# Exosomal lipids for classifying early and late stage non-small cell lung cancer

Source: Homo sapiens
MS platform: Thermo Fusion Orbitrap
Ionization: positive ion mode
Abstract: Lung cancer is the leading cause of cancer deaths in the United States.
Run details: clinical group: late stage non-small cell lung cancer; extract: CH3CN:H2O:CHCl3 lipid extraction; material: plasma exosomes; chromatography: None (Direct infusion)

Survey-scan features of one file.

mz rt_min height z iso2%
277.216 6.95 3.7e4 - -
703.867 7.04 4.2e4 - -
234.134 7.04 3.2e4 - -
1196.824 7.13 4.2e4 - -
448.350 7.13 3.9e4 - -
561.331 7.13 3.7e4 - -
222.157 7.13 3.2e4 - -
301.329 7.13 2.8e4 - -
304.300 7.22 3.1e4 - -
902.817 7.40 1.3e5 - -
904.832 7.40 5.3e4 - -
381.298 7.49 3.6e4 - -
764.834 7.49 3.3e4 - -
573.161 7.58 7.9e4 - -
397.230 7.58 3.4e4 - -
904.832 7.67 7.6e4 - -
759.587 7.67 4.1e4 - -
392.288 7.67 4.1e4 - -
742.575 7.67 3.8e4 - -
1335.023 7.67 3.7e4 - -
744.590 7.67 3.5e4 - -
275.162 7.67 3.0e4 - -
499.905 7.76 5.3e4 - -
300.895 7.76 3.9e4 - -
709.136 7.85 4.6e4 - -
629.862 7.85 3.5e4 - -
485.290 7.93 4.8e4 - -
696.438 7.93 3.4e4 - -
900.801 8.02 1.7e5 - -
902.817 8.02 1.3e5 - -
881.757 8.02 9.9e4 - -
404.915 8.02 4.6e4 - -
287.222 8.02 3.3e4 - -
1315.203 8.11 4.1e4 - -
337.308 8.11 4.0e4 - -
594.601 8.11 3.4e4 - -
515.891 8.20 6.1e4 - -
598.848 8.20 4.1e4 - -
497.343 8.29 3.7e4 - -
207.138 8.29 3.1e4 - -
874.786 8.38 5.3e5 - -
850.786 8.38 1.4e5 - -
1321.162 8.38 5.0e4 - -
616.773 8.38 3.2e4 - -
795.609 8.47 5.8e4 - -
796.621 8.47 5.1e4 - -
605.357 8.47 4.9e4 - -
284.258 8.47 4.7e4 - -
303.193 8.47 4.5e4 - -
332.331 8.47 4.3e4 - -
239.162 8.47 4.3e4 - -
855.741 8.47 4.2e4 - -
1316.206 8.47 4.1e4 - -
669.558 8.47 4.1e4 - -
587.549 8.47 4.0e4 - -
214.253 8.47 4.0e4 - -
360.238 8.47 3.3e4 - -
452.278 8.47 3.3e4 - -
631.449 8.65 3.9e4 - -
503.377 8.65 3.5e4 - -
268.191 8.83 3.6e4 - -
562.816 8.83 3.6e4 - -
744.852 8.92 5.4e4 - -
729.591 9.01 4.4e4 - -
682.806 9.10 4.1e4 - -
761.588 9.19 2.9e5 - -
282.191 9.19 5.8e4 - -
555.354 9.19 5.3e4 - -
301.141 9.19 4.9e4 - -
517.305 9.19 4.7e4 - -
1316.206 9.19 4.6e4 - -
1058.919 9.19 4.5e4 - -
1329.065 9.19 4.5e4 - -
1057.929 9.19 4.1e4 - -
597.449 9.19 3.9e4 - -
760.218 9.19 3.9e4 - -
742.575 9.19 3.9e4 - -
227.128 9.19 3.9e4 - -
644.625 9.19 3.8e4 - -
759.588 9.19 3.8e4 - -
786.657 9.19 3.7e4 - -
744.590 9.19 3.6e4 - -
757.557 9.28 3.5e4 - -
670.650 9.28 3.5e4 - -
372.105 9.28 3.4e4 - -
765.837 9.28 3.4e4 - -
736.857 9.28 3.3e4 - -
879.821 9.46 4.9e4 - -
600.882 9.46 4.9e4 - -
1196.825 9.46 4.6e4 - -
594.601 9.46 4.1e4 - -
301.211 9.55 3.9e4 - -
664.887 9.64 3.4e4 - -
240.152 10.09 5.7e4 - -
346.295 10.09 4.9e4 - -
